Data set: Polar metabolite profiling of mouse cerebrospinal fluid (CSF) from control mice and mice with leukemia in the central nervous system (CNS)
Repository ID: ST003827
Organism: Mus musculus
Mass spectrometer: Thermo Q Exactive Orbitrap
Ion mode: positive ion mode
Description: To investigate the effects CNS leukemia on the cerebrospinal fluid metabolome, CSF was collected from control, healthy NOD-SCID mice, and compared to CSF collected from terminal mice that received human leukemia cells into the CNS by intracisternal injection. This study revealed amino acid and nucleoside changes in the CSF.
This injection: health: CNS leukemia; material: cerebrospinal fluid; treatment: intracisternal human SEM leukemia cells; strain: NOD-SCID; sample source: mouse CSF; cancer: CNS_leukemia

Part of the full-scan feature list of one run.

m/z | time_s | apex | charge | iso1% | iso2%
301.139 | 242 | 3.3e5 | - | - | -
245.149 | 242 | 2.4e5 | - | - | -
326.086 | 242 | 2.3e5 | - | - | -
250.037 | 242 | 2.3e5 | - | - | -
238.071 | 242 | 2.1e5 | - | - | -
104.070 | 243 | 2.4e6 | - | - | -
173.057 | 243 | 5.0e5 | - | - | -
476.003 | 243 | 5.0e5 | - | - | -
201.095 | 243 | 3.8e5 | - | - | -
247.081 | 243 | 3.7e5 | - | - | -
258.169 | 243 | 3.6e5 | - | - | -
334.196 | 243 | 3.5e5 | - | - | -
328.102 | 243 | 2.8e5 | - | - | -
178.049 | 243 | 2.8e5 | - | - | -
232.026 | 243 | 2.6e5 | - | - | -
446.009 | 245 | 5.9e5 | - | - | -
247.128 | 245 | 3.4e5 | - | - | -
290.170 | 246 | 1.6e6 | - | - | -
341.097 | 246 | 1.5e6 | - | - | -
257.062 | 246 | 9.3e5 | - | - | -
172.052 | 246 | 8.4e5 | - | - | -
325.102 | 246 | 2.0e5 | - | - | -
230.065 | 248 | 3.0e6 | 1 | 12 | -
270.096 | 248 | 2.9e6 | 1 | 13 | -
410.939 | 248 | 1.2e6 | - | - | -
258.144 | 248 | 7.9e5 | - | - | -
136.097 | 248 | 6.5e5 | - | - | -
842.950 | 248 | 3.8e5 | - | - | -
172.120 | 248 | 2.8e5 | - | - | -
257.186 | 248 | 2.5e5 | - | - | -
198.056 | 248 | 2.3e5 | - | - | -
140.082 | 248 | 2.0e5 | - | - | -
140.126 | 248 | 2.0e5 | - | - | -
74.060 | 251 | 2.0e6 | - | - | -
112.050 | 251 | 1.0e6 | - | - | -
141.102 | 251 | 2.8e5 | - | - | -
206.083 | 251 | 2.2e5 | - | - | -
413.136 | 253 | 7.0e5 | - | - | -
143.075 | 253 | 6.5e5 | - | - | -
191.102 | 253 | 3.0e5 | - | - | -
